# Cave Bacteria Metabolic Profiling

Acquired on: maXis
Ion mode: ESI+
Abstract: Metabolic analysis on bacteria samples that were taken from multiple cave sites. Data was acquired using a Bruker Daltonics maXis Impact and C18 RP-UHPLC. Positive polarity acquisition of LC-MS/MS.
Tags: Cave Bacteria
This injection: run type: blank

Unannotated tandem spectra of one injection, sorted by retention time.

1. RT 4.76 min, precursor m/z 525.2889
m/z:
525.289,155.016,291.171,331.210,317.219,329.363,381.012,415.902,335.059,165.133,386.222,178.088,162.148,308.154
height:
100,11,11,11,10,10,10,10,10,10,10,10,9,9

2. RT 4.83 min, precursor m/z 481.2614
m/z:
481.259,166.059,479.245,105.033,86.063,315.162,316.684,154.021,100.920,345.158,313.092,84.079,158.097,303.001
height:
100,13,13,12,12,11,11,10,10,10,10,10,9,9

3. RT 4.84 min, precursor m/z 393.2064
m/z:
393.209,149.020,347.198,327.227,329.179,130.097,309.149,84.960,246.078,327.154,277.043,226.093,171.081,232.062
height:
100,18,17,16,16,15,13,12,12,12,12,11,10,10

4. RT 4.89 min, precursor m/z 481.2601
m/z:
481.261,110.075,172.096,254.101,136.086,270.011,460.750,129.107,469.271,235.115,210.924,241.078,231.006,380.896
height:
100,18,18,10,10,9,9,9,8,8,8,8,8,8

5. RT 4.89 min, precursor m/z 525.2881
m/z:
525.288,285.071,353.084,323.967,202.104,331.966,353.936,489.491,483.270,186.116,260.955,359.084,372.428,460.447
height:
100,11,9,9,9,9,9,9,8,8,8,8,8,8

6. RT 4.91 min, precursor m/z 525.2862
m/z:
525.289,409.204,100.075,367.401,102.060,373.115,236.079,188.942,375.161,393.199,330.013,111.045,230.119,340.033
height:
100,13,13,13,12,12,12,11,11,11,11,11,11,11

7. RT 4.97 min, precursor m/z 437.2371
m/z:
437.238,163.037,196.767,182.997,383.877,257.984,130.096,149.029,433.826,326.092,345.132,191.222,272.995,209.035
height:
100,18,14,13,12,11,11,11,11,10,10,10,10,10

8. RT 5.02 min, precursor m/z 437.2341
m/z:
437.236,289.102,342.651,311.074,303.991,139.856,158.080,255.080,155.118,216.042,301.021,318.998,397.130,101.074
height:
100,20,14,14,13,12,12,12,12,11,11,11,11,11

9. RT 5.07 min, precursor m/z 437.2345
m/z:
437.237,172.095,98.987,358.844,352.211,306.944,158.082,154.023,118.065,242.041,294.975,181.080,158.909,325.016
height:
100,11,9,9,8,8,8,8,8,7,7,7,7,7

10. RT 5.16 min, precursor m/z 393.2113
m/z:
393.211,347.189,307.138,199.069,138.990,281.244,100.075,255.116,225.057,313.201,209.052,249.166,345.025,327.164
height:
100,22,22,19,17,15,14,14,14,13,13,13,13,13

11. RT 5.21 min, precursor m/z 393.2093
m/z:
393.208,149.019,246.965,177.082,150.031,173.009,247.027,228.962,243.013,313.945,335.182,329.006,158.078,172.102
height:
100,26,11,11,10,10,10,9,9,9,9,9,8,8

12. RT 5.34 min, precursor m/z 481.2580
m/z:
481.261,172.092,158.088,264.723,318.317,114.971,254.111,203.102,131.084,265.153,293.209,121.106,332.020,332.063
height:
100,12,11,11,11,11,10,10,10,9,9,9,9,9

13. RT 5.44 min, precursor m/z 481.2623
m/z:
481.264,172.096,336.975,211.149,234.092,304.151,404.697,459.126,84.050,186.114,283.823,314.093,351.930,272.214
height:
100,10,7,7,7,7,7,7,6,6,6,6,6,6

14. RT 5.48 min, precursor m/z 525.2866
m/z:
525.286,315.147,458.108,333.128,361.054,384.045,291.123,217.071,358.159,417.972,109.029,319.137,181.101,229.070
height:
100,8,8,7,7,7,7,7,7,7,7,7,7,7

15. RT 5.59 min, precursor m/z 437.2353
m/z:
437.235,361.296,311.271,209.138,189.128,258.006,229.080,160.079,376.112,214.925,271.146,151.123,179.003,321.015
height:
100,11,10,9,9,9,9,9,9,8,8,8,8,8

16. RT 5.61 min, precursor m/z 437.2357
m/z:
437.236,172.097,339.192,197.133,81.047,421.042,267.014,265.143,162.880,342.898,375.072,97.091,199.100,350.876
height:
100,10,9,9,9,9,9,8,8,8,8,8,8,8

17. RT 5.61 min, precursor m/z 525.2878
m/z:
525.286,356.022,87.045,268.117,335.055,295.956,173.105,322.038,130.088,325.059,177.158,216.144,278.877,174.880
height:
100,11,11,11,11,10,10,10,10,10,10,10,10,10

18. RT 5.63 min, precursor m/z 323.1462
m/z:
323.147,308.031,260.012,290.024,245.999,251.123,299.098,278.022,163.078,252.126,248.009,199.998,197.979,211.080
height:
100,25,25,18,16,12,9,8,8,8,8,8,7,7

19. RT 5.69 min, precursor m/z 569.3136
m/z:
569.314,129.103,115.960,421.115,136.075,220.933,268.078,352.151,234.896,339.110,382.418,293.074,545.845,267.154
height:
100,20,14,13,12,12,12,12,11,11,11,11,11,10

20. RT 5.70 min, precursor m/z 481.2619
m/z:
481.263,172.098,331.225,87.045,319.072,102.066,291.110,254.098,213.075,240.083,290.036,425.868,436.086,355.085
height:
100,11,9,9,8,7,7,7,6,6,6,6,6,6

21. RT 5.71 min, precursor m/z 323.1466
m/z:
323.148,251.127,278.025,290.024,245.994,202.005,260.011,308.034,227.983,215.037,252.121,118.069,154.987,194.931
height:
100,41,31,31,30,25,24,24,21,15,15,12,12,10

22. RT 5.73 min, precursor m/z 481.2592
m/z:
481.263,259.119,433.127,172.096,165.061,266.917,229.037,261.078,311.867,158.083,326.382,201.133,212.031,344.228
height:
100,12,10,10,8,8,7,7,7,7,7,7,7,7

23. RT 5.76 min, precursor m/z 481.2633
m/z:
481.263,253.094,332.234,390.802,341.236,172.103,384.018,384.934,300.163,285.008,316.950,61.061,226.159,397.154
height:
100,12,11,11,11,10,10,10,9,9,9,9,9,9

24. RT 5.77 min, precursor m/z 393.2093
m/z:
393.210,149.021,116.986,235.127,347.196,295.200,189.013,218.133,337.016,268.032,288.072,299.991,245.076,355.139
height:
100,32,18,15,15,15,13,12,12,12,12,12,11,11

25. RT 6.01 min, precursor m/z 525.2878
m/z:
525.287,172.098,171.073,523.269,331.211,300.832,210.036,263.076,211.154,327.112,299.153,320.929,322.073,305.126
height:
100,16,11,11,10,10,9,9,9,9,9,8,8,8

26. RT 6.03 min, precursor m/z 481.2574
m/z:
481.260,172.094,254.099,319.094,284.135,286.169,136.933,203.908,367.123,213.833,285.178,151.033,265.004,305.021
height:
100,27,21,12,11,11,10,10,9,9,9,9,9,9

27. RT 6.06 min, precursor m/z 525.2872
m/z:
525.289,172.097,257.110,272.007,110.071,345.158,448.775,277.169,338.107,337.172,391.148,101.060,361.141,341.232
height:
100,16,11,10,10,9,9,9,9,9,8,8,8,8

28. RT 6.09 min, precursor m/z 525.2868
m/z:
525.288,158.081,337.191,185.012,434.104,335.171,186.995,309.201,158.018,331.184,102.020,175.030,194.080,389.004
height:
100,20,13,12,11,11,11,11,11,11,11,10,10,10

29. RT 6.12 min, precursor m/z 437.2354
m/z:
437.233,172.099,130.090,212.091,231.901,125.098,261.187,130.110,165.125,358.099,186.035,393.297,93.071,291.083
height:
100,17,12,11,10,9,9,8,8,8,8,8,8,8

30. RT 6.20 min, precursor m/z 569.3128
m/z:
569.317,331.218,337.103,136.926,196.974,482.039,423.125,251.106,507.249,233.005,351.070,353.192,411.201,453.077
height:
100,19,16,13,13,12,12,12,11,11,10,10,10,10

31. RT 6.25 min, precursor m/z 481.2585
m/z:
481.262,172.096,287.159,186.114,317.995,162.923,404.129,234.101,301.135,253.106,279.170,101.062,171.123,232.110
height:
100,11,11,10,8,8,8,7,7,7,7,7,7,7

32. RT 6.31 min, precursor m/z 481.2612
m/z:
481.260,254.099,172.097,250.117,186.109,81.034,181.056,208.128,275.071,401.046,337.231,114.967,229.116,467.189
height:
100,11,10,8,7,7,6,6,6,6,5,5,5,5

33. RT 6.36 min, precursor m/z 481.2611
m/z:
481.262,172.098,186.112,254.096,110.075,87.043,409.984,227.011,341.232,214.927,169.018,257.126,404.848,229.107
height:
100,10,9,9,7,7,7,6,6,6,6,6,6,6

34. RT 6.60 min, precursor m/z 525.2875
m/z:
525.287,205.047,240.146,394.453,312.148,129.107,183.161,344.899,418.959,422.875,218.048,233.150,275.005,452.217
height:
100,11,11,10,10,10,10,10,10,10,10,10,10,10

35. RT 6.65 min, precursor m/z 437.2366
m/z:
437.235,158.080,331.212,237.992,393.194,234.144,148.012,164.927,240.122,287.866,141.072,168.065,272.913,137.064
height:
100,13,9,8,8,8,8,8,8,8,7,7,7,7

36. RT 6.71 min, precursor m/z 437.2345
m/z:
437.235,130.089,332.977,301.125,253.078,417.159,194.144,205.911,335.033,196.079,293.042,330.097,107.018,136.074
height:
100,13,12,12,11,10,9,9,9,9,9,9,9,9

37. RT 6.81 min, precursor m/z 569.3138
m/z:
569.315,172.099,154.959,242.886,343.241,482.278,171.026,201.121,284.316,130.067,341.208,369.119,431.246,341.754
height:
100,14,12,11,11,11,11,11,10,10,10,10,10,10

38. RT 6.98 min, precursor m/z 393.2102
m/z:
393.210,158.999,90.911,207.065,250.891,238.056,188.090,188.903,155.009,166.077,141.089,184.990,219.088,212.052
height:
100,17,16,15,14,13,13,13,13,13,12,12,12,12

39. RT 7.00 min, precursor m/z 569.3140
m/z:
569.312,347.348,373.065,213.052,240.855,365.134,158.076,494.504,279.228,331.220,158.967,251.005,315.942,186.111
height:
100,11,11,11,11,11,10,10,10,10,10,10,10,9

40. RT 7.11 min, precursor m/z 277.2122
m/z:
149.024,150.023,95.053,148.850,235.173,105.072,121.033,235.106,212.964,163.988,245.162,115.037,138.094,202.986
height:
100,19,12,9,8,8,8,8,8,8,8,7,7,7

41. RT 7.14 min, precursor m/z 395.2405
m/z:
393.209,349.231,181.029,218.988,278.179,217.200,123.116,348.148,100.972,271.198,357.238,142.115,271.093,201.088
height:
100,19,11,10,10,10,10,9,9,9,9,9,9,8

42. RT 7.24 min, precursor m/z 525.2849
m/z:
525.290,301.139,249.112,302.144,89.970,279.022,188.925,309.087,345.376,98.987,204.940,282.145,523.276,155.091
height:
100,33,13,12,10,9,9,8,8,8,8,8,8,8

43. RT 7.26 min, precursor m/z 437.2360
m/z:
437.237,213.043,162.834,422.364,313.146,370.207,163.035,178.981,54.951,319.222,336.774,367.195,275.140,186.116
height:
100,13,8,8,8,8,7,7,7,7,7,6,6,6

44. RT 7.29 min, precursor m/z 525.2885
m/z:
525.290,301.142,172.098,522.585,254.100,271.159,394.864,461.258,170.071,426.213,247.087,265.156,479.301,191.035
height:
100,17,11,10,9,9,9,8,8,7,7,7,7,7

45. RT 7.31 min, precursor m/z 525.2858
m/z:
525.288,301.141,249.113,66.926,158.088,483.143,241.087,109.099,293.206,437.016,389.820,107.965,328.959,498.925
height:
100,22,11,7,7,7,7,7,7,7,7,6,6,6

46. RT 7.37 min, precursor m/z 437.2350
m/z:
437.237,213.110,271.080,153.009,130.110,133.026,167.018,185.231,354.174,371.186,197.064,301.143,245.073,120.043
height:
100,13,13,10,9,9,8,8,8,8,8,8,8,7

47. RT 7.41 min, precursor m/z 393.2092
m/z:
393.210,183.030,149.022,156.008,337.182,179.029,391.194,211.977,114.150,120.990,92.947,244.130,335.156,273.238
height:
100,17,17,14,14,13,13,11,11,11,11,11,11,10

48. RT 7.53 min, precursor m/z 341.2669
m/z:
341.266,163.070,105.037,108.053,91.052,279.909,246.937,138.064,189.005,239.122,275.088,108.078,151.114,139.096
height:
100,11,10,9,9,8,8,7,7,7,7,7,7,7

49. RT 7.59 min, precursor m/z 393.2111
m/z:
393.210,391.285,185.071,315.380,184.115,306.116,152.996,220.036,266.125,286.095,370.830,308.971,220.134,301.201
height:
100,20,16,15,14,13,13,13,13,13,13,12,12,12

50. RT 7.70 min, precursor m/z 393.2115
m/z:
393.209,271.090,351.990,371.182,190.991,313.206,153.993,133.028,231.078,354.175,168.078,390.240,162.910,149.019
height:
100,18,12,12,11,11,10,10,10,10,9,9,9,9

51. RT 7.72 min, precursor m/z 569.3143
m/z:
569.313,291.226,406.241,269.179,87.042,306.930,255.169,341.217,140.893,148.985,265.085,345.202,173.081,184.889
height:
100,14,13,12,11,11,11,11,10,10,10,10,10,10

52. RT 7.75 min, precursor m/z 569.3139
m/z:
569.313,327.234,291.222,172.097,164.072,173.101,146.913,130.087,426.919,445.320,166.998,346.000,337.102,188.038
height:
100,17,16,16,12,11,11,10,10,10,10,10,10,10

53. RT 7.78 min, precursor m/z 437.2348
m/z:
437.233,195.045,201.172,291.198,307.174,239.075,184.930,138.925,182.119,184.064,259.032,157.010,174.993,180.011
height:
100,13,11,11,10,10,10,10,9,9,9,9,9,9

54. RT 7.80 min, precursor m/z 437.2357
m/z:
437.235,184.893,214.263,213.047,207.105,137.126,123.039,390.350,116.067,341.023,391.206,173.008,183.148,399.785
height:
100,9,7,7,7,7,6,6,6,6,6,6,6,6

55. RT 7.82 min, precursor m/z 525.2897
m/z:
525.287,184.891,186.110,172.096,301.139,254.101,468.135,164.920,215.035,399.800,188.025,271.054,480.290,309.114
height:
100,12,12,10,10,8,8,8,7,7,6,6,6,6

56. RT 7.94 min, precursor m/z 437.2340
m/z:
437.236,435.216,143.020,130.996,391.274,158.994,389.028,367.797,431.940,84.077,176.107,392.204,186.117,347.185
height:
100,9,8,7,7,7,7,7,7,7,7,7,6,6

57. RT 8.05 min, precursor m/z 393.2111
m/z:
393.208,149.025,148.990,299.062,225.147,106.066,391.191,156.137,261.103,184.015,254.100,158.999,363.153,309.030
height:
100,24,17,16,14,14,13,12,12,12,12,11,11,11

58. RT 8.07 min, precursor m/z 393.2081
m/z:
393.209,391.271,254.099,165.066,351.200,139.082,186.116,172.096,142.106,184.893,251.165,295.088,225.104,356.220
height:
100,17,12,11,11,10,10,10,10,10,10,10,10,10

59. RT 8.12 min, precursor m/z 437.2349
m/z:
437.234,184.888,87.049,199.041,403.893,163.001,313.192,318.970,125.129,114.088,231.057,251.039,275.203,111.035
height:
100,14,8,8,8,8,7,7,7,7,7,7,7,7

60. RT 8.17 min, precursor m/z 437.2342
m/z:
437.236,172.096,307.144,295.190,391.305,263.202,142.122,435.272,128.070,187.028,180.871,183.070,249.112,350.831
height:
100,14,9,8,8,8,8,8,7,7,7,7,7,7

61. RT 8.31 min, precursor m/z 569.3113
m/z:
569.315,264.877,208.128,388.981,130.085,285.188,303.108,349.723,567.287,333.216,224.017,523.162,241.031,319.926
height:
100,12,10,10,10,9,9,9,9,9,8,8,8,8

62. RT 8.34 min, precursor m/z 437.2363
m/z:
437.235,184.889,172.094,373.181,291.748,140.078,186.890,215.251,109.095,239.033,64.997,246.010,329.158,174.977
height:
100,11,11,8,7,7,7,7,7,6,6,6,6,6

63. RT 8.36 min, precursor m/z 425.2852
m/z:
425.286,184.891,99.966,173.079,225.018,130.092,329.003,172.098,189.012,271.309,333.972,286.825,193.192,70.879
height:
100,18,16,13,13,12,12,12,11,11,11,11,11,10

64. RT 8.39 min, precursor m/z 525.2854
m/z:
525.286,184.888,242.843,136.079,172.094,190.902,321.250,198.069,291.191,302.147,342.824,413.194,244.140,307.213
height:
100,15,8,8,7,7,7,6,6,6,6,6,6,6

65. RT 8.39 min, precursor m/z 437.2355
m/z:
437.236,184.888,240.088,402.221,229.164,134.067,261.901,189.029,220.172,265.085,413.073,109.099,87.043,156.174
height:
100,12,8,8,7,7,7,7,7,7,7,7,7,6

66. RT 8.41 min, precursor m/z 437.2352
m/z:
437.234,184.889,186.111,149.146,268.153,306.134,83.033,162.900,188.854,309.167,201.980,371.160,262.934,207.162
height:
100,15,11,8,8,7,6,6,6,6,6,6,6,5

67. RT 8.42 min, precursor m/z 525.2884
m/z:
525.290,147.082,162.909,184.890,249.117,185.886,226.138,301.136,183.065,264.002,508.150,522.603,442.841,291.076
height:
100,11,10,9,7,6,6,6,6,6,6,5,5,5

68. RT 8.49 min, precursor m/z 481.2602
m/z:
481.260,184.888,223.078,254.097,143.088,316.235,147.077,388.741,140.084,365.209,421.355,447.294,343.026,373.345
height:
100,12,7,6,6,5,5,5,4,4,4,4,4,4

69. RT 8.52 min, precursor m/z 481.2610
m/z:
481.261,172.096,479.245,254.100,240.082,382.912,128.066,122.931,163.157,233.138,259.164,269.117,196.071,370.172
height:
100,7,7,5,5,5,5,5,5,4,4,4,4,4

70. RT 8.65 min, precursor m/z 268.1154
m/z:
101.059,186.115,87.045,172.099,95.086,61.923,186.221,169.118,77.039,142.974,200.125,129.978,136.127,196.107
height:
100,34,22,18,16,13,12,12,11,11,11,10,10,10

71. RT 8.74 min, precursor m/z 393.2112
m/z:
393.208,199.027,173.011,150.028,184.887,189.007,172.096,158.997,187.026,98.973,391.180,144.008,249.133,149.024
height:
100,13,13,13,12,12,11,11,11,11,9,8,8,8

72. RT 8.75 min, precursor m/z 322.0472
m/z:
308.032,278.021,260.011,290.020,322.044,245.998,229.999,248.006,227.978,258.981,279.031,184.889,145.102,228.001
height:
100,90,85,58,31,25,23,21,20,18,18,18,17,17

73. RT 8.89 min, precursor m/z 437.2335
m/z:
437.234,184.887,193.090,107.088,120.988,101.060,270.802,176.986,114.097,130.082,147.038,157.100,349.317,117.074
height:
100,13,7,6,6,6,6,6,6,6,5,5,5,5

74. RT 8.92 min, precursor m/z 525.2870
m/z:
525.287,252.875,250.913,127.154,291.076,184.886,282.131,439.900,479.362,302.067,198.071,440.150,523.592,176.997
height:
100,11,10,10,9,9,9,8,8,8,8,8,7,7

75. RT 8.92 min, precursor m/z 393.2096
m/z:
393.206,149.027,187.028,170.994,106.062,253.176,345.279,151.121,116.976,148.004,105.070,347.249,351.255,262.834
height:
100,23,19,19,17,17,15,15,15,14,14,14,14,13

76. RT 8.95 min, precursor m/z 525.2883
m/z:
525.287,185.889,184.889,240.085,248.908,345.235,90.976,253.879,186.105,221.158,158.083,260.910,250.838,370.046
height:
100,13,11,8,7,6,6,5,5,5,5,5,5,5

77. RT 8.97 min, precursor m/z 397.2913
m/z:
397.292,189.005,116.981,134.096,327.233,84.960,184.891,124.046,251.235,97.103,158.098,300.132,167.142,243.082
height:
100,23,16,15,15,15,15,14,14,14,14,14,13,13

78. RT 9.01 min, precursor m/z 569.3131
m/z:
569.314,284.812,184.892,226.948,135.121,343.074,259.125,291.239,270.933,331.166,442.200,239.051,567.310,203.993
height:
100,16,14,14,10,9,9,9,9,9,8,8,8,8

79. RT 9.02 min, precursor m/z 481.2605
m/z:
481.261,172.098,158.090,254.107,461.421,269.159,110.993,240.086,184.889,303.198,317.098,397.863,150.991,140.073
height:
100,17,9,9,8,8,6,5,5,5,5,5,5,5

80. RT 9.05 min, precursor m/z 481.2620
m/z:
481.262,479.240,120.041,356.119,349.184,169.082,479.384,259.093,339.926,118.085,172.095,188.906,113.129,174.097
height:
100,8,6,6,6,5,5,5,5,5,5,5,5,5

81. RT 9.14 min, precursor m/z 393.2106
m/z:
393.210,391.284,159.079,117.843,331.317,172.095,95.099,347.243,142.965,173.021,173.052,240.149,124.091,349.191
height:
100,18,12,11,9,9,9,9,9,9,9,8,8,8

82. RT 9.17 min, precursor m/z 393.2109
m/z:
393.208,391.194,184.887,172.096,376.405,101.060,283.204,210.094,391.314,186.982,216.153,132.149,342.305,165.161
height:
100,14,14,13,10,9,9,9,9,9,9,9,9,8

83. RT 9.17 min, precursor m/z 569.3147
m/z:
569.312,184.889,282.819,427.317,403.993,185.891,166.915,284.289,158.966,284.814,188.090,87.106,312.148,346.796
height:
100,15,10,10,9,9,9,9,8,8,8,8,8,8

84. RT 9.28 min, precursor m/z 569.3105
m/z:
569.316,184.889,172.093,90.979,266.083,567.326,230.978,421.282,217.054,263.202,459.006,298.980,285.205,342.699
height:
100,17,11,10,9,9,9,9,8,8,8,8,8,7

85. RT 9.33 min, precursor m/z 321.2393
m/z:
308.031,278.022,260.011,290.022,245.996,215.033,248.013,220.010,251.121,183.010,309.037,230.000,249.012,172.102
height:
100,72,67,47,40,17,16,14,14,12,12,11,11,11

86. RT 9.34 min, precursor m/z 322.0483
m/z:
278.023,308.033,260.010,290.019,229.997,227.985,248.014,322.049,215.032,260.993,233.052,197.977,307.781,95.088
height:
100,95,60,49,36,26,26,23,19,18,18,17,13,13

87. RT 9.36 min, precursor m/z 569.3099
m/z:
569.311,567.296,257.151,311.297,240.945,363.195,524.841,319.123,525.255,203.054,400.727,527.362,567.445,524.390
height:
100,14,12,11,11,11,11,11,11,11,10,10,10,10

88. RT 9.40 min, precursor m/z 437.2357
m/z:
437.234,107.972,121.102,180.003,166.921,213.020,435.223,252.064,316.186,424.762,113.103,293.288,110.102,239.029
height:
100,7,4,4,4,4,4,4,4,4,4,4,4,4

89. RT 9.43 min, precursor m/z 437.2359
m/z:
437.236,172.098,184.888,284.163,301.301,107.089,186.116,90.976,429.391,80.945,375.188,359.014,134.106,125.034
height:
100,14,8,6,5,5,5,5,5,5,5,4,4,4

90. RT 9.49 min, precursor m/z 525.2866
m/z:
525.288,172.092,523.268,184.887,298.351,523.594,93.069,190.901,318.832,359.227,171.107,293.164,95.084,125.103
height:
100,10,10,8,7,7,7,7,6,6,6,6,6,6

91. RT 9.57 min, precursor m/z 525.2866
m/z:
525.288,481.288,184.892,523.269,522.596,190.907,172.100,141.060,148.983,359.168,482.286,523.364,523.594,498.920
height:
100,10,8,8,8,7,6,6,5,5,5,5,5,5
